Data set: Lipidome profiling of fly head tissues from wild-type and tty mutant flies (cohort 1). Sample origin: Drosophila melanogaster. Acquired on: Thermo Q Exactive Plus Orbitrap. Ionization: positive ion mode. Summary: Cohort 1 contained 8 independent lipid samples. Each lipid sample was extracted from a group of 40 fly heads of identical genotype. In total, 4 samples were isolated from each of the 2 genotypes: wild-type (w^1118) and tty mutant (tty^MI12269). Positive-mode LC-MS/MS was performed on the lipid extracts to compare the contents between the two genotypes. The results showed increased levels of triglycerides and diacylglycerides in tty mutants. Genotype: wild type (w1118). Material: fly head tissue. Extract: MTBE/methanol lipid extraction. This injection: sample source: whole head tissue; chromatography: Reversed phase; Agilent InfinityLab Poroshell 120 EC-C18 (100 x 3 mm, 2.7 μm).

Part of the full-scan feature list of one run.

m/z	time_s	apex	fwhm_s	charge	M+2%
619.518	872	1.9e5	9	-	-
696.578	872	1.8e5	8	-	-
788.894	872	1.3e5	9	-	-
538.556	872	1.3e5	13	-	-
629.512	872	1.2e5	13	-	-
697.617	872	1.2e5	10	-	-
620.609	872	1.1e5	4	-	-
968.804	872	1.0e5	11	-	-
629.545	872	9.5e4	5	-	-
657.566	872	8.2e4	8	-	-
322.186	872	8.1e4	49	-	-
708.615	872	7.6e4	8	-	-
589.519	873	1.6e5	10	-	-
552.572	873	1.5e5	15	-	-
797.669	873	1.2e5	24	-	-
436.342	873	9.0e4	16	-	-
866.745	873	6.0e4	10	-	-
521.530	873	7.4e4	21	-	-
501.375	873	6.2e4	4	-	-
461.367	873	5.7e4	4	-	-
695.638	873	5.4e4	4	-	-
909.258	874	4.7e5	10	1	-
682.598	874	8.1e4	7	-	-
462.431	874	7.7e4	3	-	-
740.583	874	7.3e4	8	-	-
375.305	874	6.7e4	10	-	-
697.581	874	6.2e4	10	-	-
566.523	874	5.4e4	7	-	-
628.542	874	5.3e5	9	-	-
614.537	874	3.1e5	11	-	-
808.666	874	3.1e5	11	1	-
784.622	874	2.5e5	12	1	-
604.539	874	2.0e5	9	-	-
801.620	874	1.8e5	11	-	-
667.607	874	1.7e5	12	-	-
728.603	874	1.2e5	16	-	-
684.641	874	8.0e4	7	-	-
982.784	874	7.7e4	9	-	-
969.808	874	7.4e4	6	-	-
420.296	874	6.7e4	33	-	-
654.603	875	3.3e5	13	-	-
696.614	875	3.1e5	9	-	-
360.181	875	3.0e5	67	1	-
650.572	875	2.7e5	12	1	-
726.625	875	1.8e5	19	-	-
388.212	875	1.4e5	53	-	-
507.514	875	1.1e5	8	-	-
550.629	875	8.4e4	49	-	-
341.296	875	7.5e4	11	-	-
640.624	875	7.3e4	11	-	-
427.378	875	6.7e4	46	-	-
723.597	875	5.9e4	5	-	-
643.527	875	3.4e5	10	1	-
327.289	875	2.8e5	10	-	-
547.473	875	2.2e5	25	1	-
655.571	875	2.0e5	9	-	-
621.545	875	2.0e5	10	-	-
533.321	875	1.4e5	10	-	-
608.599	875	1.3e5	8	-	-
363.228	875	1.1e5	36	-	-
592.539	875	1.1e5	10	-	-
632.531	875	8.7e4	7	-	-
820.665	875	8.3e4	17	-	-
393.409	875	8.3e4	23	-	-
749.482	875	6.9e4	6	-	-
920.755	875	6.1e4	2	-	-
602.587	875	5.6e4	6	-	-
666.604	876	4.0e5	11	-	-
615.539	876	1.8e5	9	-	-
708.651	876	1.3e5	8	-	-
680.703	876	1.3e5	9	1	-
609.546	876	1.2e5	11	-	-
763.631	876	1.1e5	11	-	-
534.324	876	8.8e4	8	-	-
740.619	876	8.5e4	8	-	-
436.452	876	8.4e4	8	-	-
995.824	876	8.3e4	10	-	-
537.536	876	8.3e4	13	-	-
783.690	876	6.8e4	5	-	-
702.544	876	6.3e4	4	-	-
720.457	876	6.2e4	8	-	-
433.331	876	6.1e4	5	-	-
651.399	876	5.1e5	11	1	-
722.630	876	1.6e5	12	1	-
327.008	876	1.5e5	89	-	-
692.655	876	8.3e4	9	-	-
400.254	876	8.1e4	18	-	-
423.456	876	6.9e4	8	-	-
325.195	876	6.4e4	7	-	-
366.264	876	5.9e4	9	-	-
603.535	877	4.0e5	11	-	-
591.536	877	2.1e5	11	-	-
764.639	877	1.8e5	27	-	-
772.667	877	1.7e5	17	-	-
710.594	877	1.6e5	11	-	-
565.519	877	1.5e5	11	-	-
664.552	877	1.5e5	14	1	-
847.293	877	1.3e5	8	-	-
727.628	877	1.1e5	18	-	-
586.532	877	9.2e4	14	-	-
622.549	877	9.1e4	4	-	-
521.513	877	8.1e4	6	-	-
638.656	877	7.1e4	4	-	-
512.504	877	5.2e4	4	-	-
796.612	877	5.0e4	5	-	-
694.719	877	1.3e5	10	-	-
994.820	877	9.8e4	12	-	-
709.654	877	5.9e4	4	-	-
804.671	877	5.5e4	2	-	-
674.536	877	5.4e4	5	-	-
534.887	877	5.1e4	5	-	-
315.123	878	2.3e5	73	-	-
782.604	878	9.7e4	9	-	-
464.374	878	8.7e4	48	-	-
447.915	878	7.8e4	35	-	-
762.628	878	5.3e5	11	-	-
631.528	878	1.7e5	10	-	-
722.594	878	1.1e5	12	-	-
463.488	878	1.0e5	22	-	-
653.405	878	8.5e4	8	-	-
483.533	878	7.2e4	11	-	-
769.675	878	6.2e4	5	-	-
459.424	878	5.5e4	6	-	-
752.640	879	2.4e5	17	-	-
770.651	879	1.9e5	23	1	-
848.291	879	8.4e4	11	-	-
337.105	879	7.3e4	31	-	-
776.617	879	1.3e5	9	1	-
642.557	879	9.2e4	7	-	-
610.614	879	7.8e4	19	-	-
711.597	879	6.5e4	10	-	-
372.319	880	2.9e5	80	-	-
574.492	880	2.3e5	22	-	-
482.530	880	2.2e5	10	-	-
520.509	880	1.8e5	10	-	-
846.293	880	1.8e5	9	-	-
395.331	880	1.3e5	16	-	-
823.686	880	1.0e5	15	-	-
531.478	880	9.5e4	11	-	-
403.233	880	8.2e4	51	-	-
468.514	880	7.8e4	13	-	-
826.633	880	7.0e4	8	-	-
985.275	880	5.7e4	5	-	-
594.510	880	5.6e4	7	-	-
836.698	880	5.1e4	12	-	-
501.375	880	5.1e4	4	-	-
980.279	880	4.6e5	10	1	70
475.415	880	3.6e5	11	1	-
553.459	880	9.4e4	11	-	-
665.591	880	8.3e4	12	-	-
657.507	880	7.5e4	10	-	-
654.640	880	6.0e4	6	-	-
561.561	880	5.1e4	4	-	-
419.352	881	1.3e5	11	-	-
573.488	882	5.2e5	23	-	-
798.682	882	3.8e5	19	1	-
576.535	882	2.6e5	11	1	-
983.277	882	2.4e5	11	1	-
796.666	882	1.7e5	23	-	-
664.588	882	1.6e5	13	-	-
597.488	882	1.3e5	23	-	-
623.617	882	9.8e4	8	-	-
684.651	882	8.9e4	11	-	-
1061.643	882	7.7e4	11	-	-
353.175	882	6.8e4	9	-	-
572.525	882	6.1e4	6	-	-
550.511	882	3.2e5	11	1	-
786.638	882	3.2e5	11	1	15
756.672	882	1.2e5	10	1	-
803.637	882	9.6e4	11	-	-
728.641	882	8.0e4	9	-	-
728.677	882	5.6e4	7	-	-
773.670	883	8.5e4	19	-	-
710.609	883	6.2e4	6	-	-
727.571	883	5.1e4	3	-	-
641.555	883	4.0e5	11	-	-
740.640	883	2.8e5	17	-	-
778.656	883	1.9e5	13	-	-
822.682	883	1.5e5	13	-	-
698.594	883	1.1e5	11	-	-
818.663	883	8.0e4	13	-	-
848.698	883	7.7e4	16	-	-
747.610	883	6.6e4	9	1	-
435.456	883	5.5e4	4	-	-
946.771	883	5.1e4	5	-	-
792.671	884	2.7e5	18	1	-
622.614	884	2.0e5	10	-	-
802.633	884	1.7e5	10	-	-
734.473	884	1.7e5	9	-	-
622.577	884	1.3e5	13	-	-
467.373	884	9.9e4	33	-	-
790.632	884	6.9e4	5	-	-
784.704	884	6.0e4	6	-	-
389.346	884	5.2e4	7	-	-
580.539	884	1.5e5	11	-	-
737.613	884	5.2e4	7	-	-
790.623	884	5.1e4	5	-	-
393.298	884	5.1e4	7	-	-
984.800	885	1.8e5	9	-	-
741.644	885	1.5e5	13	-	-
